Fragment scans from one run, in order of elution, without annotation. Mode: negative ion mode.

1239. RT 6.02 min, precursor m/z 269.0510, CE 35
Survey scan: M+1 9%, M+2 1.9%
1. 88.964|100

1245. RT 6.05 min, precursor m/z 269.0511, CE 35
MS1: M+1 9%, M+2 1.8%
1. 88.998|100

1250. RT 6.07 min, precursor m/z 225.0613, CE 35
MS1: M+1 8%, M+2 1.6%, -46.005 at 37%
1. 178.978|100

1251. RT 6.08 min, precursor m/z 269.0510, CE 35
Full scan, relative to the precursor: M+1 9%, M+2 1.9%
1. 88.981|100

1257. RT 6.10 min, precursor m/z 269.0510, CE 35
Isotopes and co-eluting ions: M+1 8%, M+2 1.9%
1. 88.935|100

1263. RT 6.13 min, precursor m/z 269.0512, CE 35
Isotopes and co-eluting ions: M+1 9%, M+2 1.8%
1. 88.991|100

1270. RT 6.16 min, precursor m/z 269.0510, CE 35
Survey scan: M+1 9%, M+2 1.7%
1. 88.999|100

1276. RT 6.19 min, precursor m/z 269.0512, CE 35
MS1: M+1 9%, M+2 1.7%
1. 88.984|100

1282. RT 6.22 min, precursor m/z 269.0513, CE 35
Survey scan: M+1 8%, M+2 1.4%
1. 88.970|100

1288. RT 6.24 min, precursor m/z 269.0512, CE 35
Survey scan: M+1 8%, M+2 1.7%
1. 88.988|100

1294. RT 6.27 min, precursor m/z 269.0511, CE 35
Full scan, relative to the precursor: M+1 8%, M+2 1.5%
1. 88.975|100

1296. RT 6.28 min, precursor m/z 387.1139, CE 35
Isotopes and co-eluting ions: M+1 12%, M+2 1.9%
1. 322.872|7
2. 340.920|100

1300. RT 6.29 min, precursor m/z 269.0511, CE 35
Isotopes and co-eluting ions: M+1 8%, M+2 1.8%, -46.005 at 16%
1. 88.993|100

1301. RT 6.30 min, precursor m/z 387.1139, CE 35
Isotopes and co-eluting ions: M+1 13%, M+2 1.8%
1. 323.022|5
2. 340.991|100

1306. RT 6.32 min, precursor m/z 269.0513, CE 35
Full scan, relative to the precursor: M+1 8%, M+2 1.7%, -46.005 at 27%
1. 88.984|100
2. 179.052|3

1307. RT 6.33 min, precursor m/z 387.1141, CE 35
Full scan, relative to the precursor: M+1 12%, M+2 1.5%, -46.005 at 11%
1. 341.030|100

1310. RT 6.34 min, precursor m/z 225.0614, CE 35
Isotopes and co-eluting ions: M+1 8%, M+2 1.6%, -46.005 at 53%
1. 178.999|100

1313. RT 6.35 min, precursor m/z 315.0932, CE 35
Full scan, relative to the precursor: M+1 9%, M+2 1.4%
1. 135.005|100

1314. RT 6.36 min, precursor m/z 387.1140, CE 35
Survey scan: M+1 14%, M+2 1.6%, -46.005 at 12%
1. 341.030|100

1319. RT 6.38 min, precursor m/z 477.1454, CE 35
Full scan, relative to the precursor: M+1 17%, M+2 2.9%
1. 134.995|100

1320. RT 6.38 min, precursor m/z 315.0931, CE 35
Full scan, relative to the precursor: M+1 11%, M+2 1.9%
1. 134.993|100

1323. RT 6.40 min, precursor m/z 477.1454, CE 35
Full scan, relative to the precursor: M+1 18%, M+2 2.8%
1. 135.127|100

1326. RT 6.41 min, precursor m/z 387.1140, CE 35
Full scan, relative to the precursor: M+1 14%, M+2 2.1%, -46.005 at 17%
1. 341.118|100

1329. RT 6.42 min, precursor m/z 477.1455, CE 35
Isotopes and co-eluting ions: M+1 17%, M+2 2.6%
1. 135.106|100

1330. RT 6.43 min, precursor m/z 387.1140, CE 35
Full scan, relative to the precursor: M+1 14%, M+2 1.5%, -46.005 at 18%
1. 341.096|100

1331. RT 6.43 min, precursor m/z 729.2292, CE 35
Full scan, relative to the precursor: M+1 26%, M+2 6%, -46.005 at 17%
1. 682.795|100
2. 708.341|26

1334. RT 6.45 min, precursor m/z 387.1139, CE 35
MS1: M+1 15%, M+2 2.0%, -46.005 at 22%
1. 341.080|100

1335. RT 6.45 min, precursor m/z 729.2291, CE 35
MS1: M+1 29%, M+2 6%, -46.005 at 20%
1. 648.168|93
2. 682.754|100

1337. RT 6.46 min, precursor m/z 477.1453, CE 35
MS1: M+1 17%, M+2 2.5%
1. 135.110|100

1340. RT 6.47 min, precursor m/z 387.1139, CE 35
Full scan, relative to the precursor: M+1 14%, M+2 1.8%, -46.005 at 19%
1. 341.056|100

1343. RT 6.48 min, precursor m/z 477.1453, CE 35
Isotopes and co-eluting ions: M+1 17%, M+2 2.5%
1. 135.008|100

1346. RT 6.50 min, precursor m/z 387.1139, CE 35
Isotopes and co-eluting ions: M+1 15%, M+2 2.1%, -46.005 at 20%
1. 341.099|100

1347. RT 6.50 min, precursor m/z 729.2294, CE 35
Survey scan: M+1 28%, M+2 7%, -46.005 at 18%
1. 385.053|100

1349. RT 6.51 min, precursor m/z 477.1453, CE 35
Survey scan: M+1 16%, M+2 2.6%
1. 135.032|100

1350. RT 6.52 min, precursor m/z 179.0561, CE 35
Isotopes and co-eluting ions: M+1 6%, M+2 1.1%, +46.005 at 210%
1. 59.066|4
2. 71.066|8
3. 87.056|12
4. 89.059|66
5. 101.039|10
6. 106.910|7
7. 113.022|16
8. 119.039|40
9. 125.052|5
10. 130.975|22
11. 143.098|83
12. 148.972|12
13. 161.108|100

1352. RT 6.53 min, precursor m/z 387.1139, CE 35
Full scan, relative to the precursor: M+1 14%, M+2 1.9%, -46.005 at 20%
1. 341.070|100

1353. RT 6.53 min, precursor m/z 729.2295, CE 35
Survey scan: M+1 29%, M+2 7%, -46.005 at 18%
1. 386.324|100
2. 709.039|64

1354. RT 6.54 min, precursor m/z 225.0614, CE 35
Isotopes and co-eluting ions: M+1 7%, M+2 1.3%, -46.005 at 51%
1. 178.953|100

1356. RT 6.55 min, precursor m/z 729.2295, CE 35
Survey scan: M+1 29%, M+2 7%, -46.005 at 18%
1. 385.157|46
2. 565.212|100

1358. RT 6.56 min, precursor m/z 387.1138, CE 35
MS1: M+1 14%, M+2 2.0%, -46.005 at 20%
1. 341.099|100

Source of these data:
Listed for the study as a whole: Jatropha curcas, blank sample
Mass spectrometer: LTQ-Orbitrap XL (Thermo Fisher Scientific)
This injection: tissue: fruit; isolate: KDRI2022_SE15_JC0003; dev stage: stage 3; organism: Jatropha curcas
Study: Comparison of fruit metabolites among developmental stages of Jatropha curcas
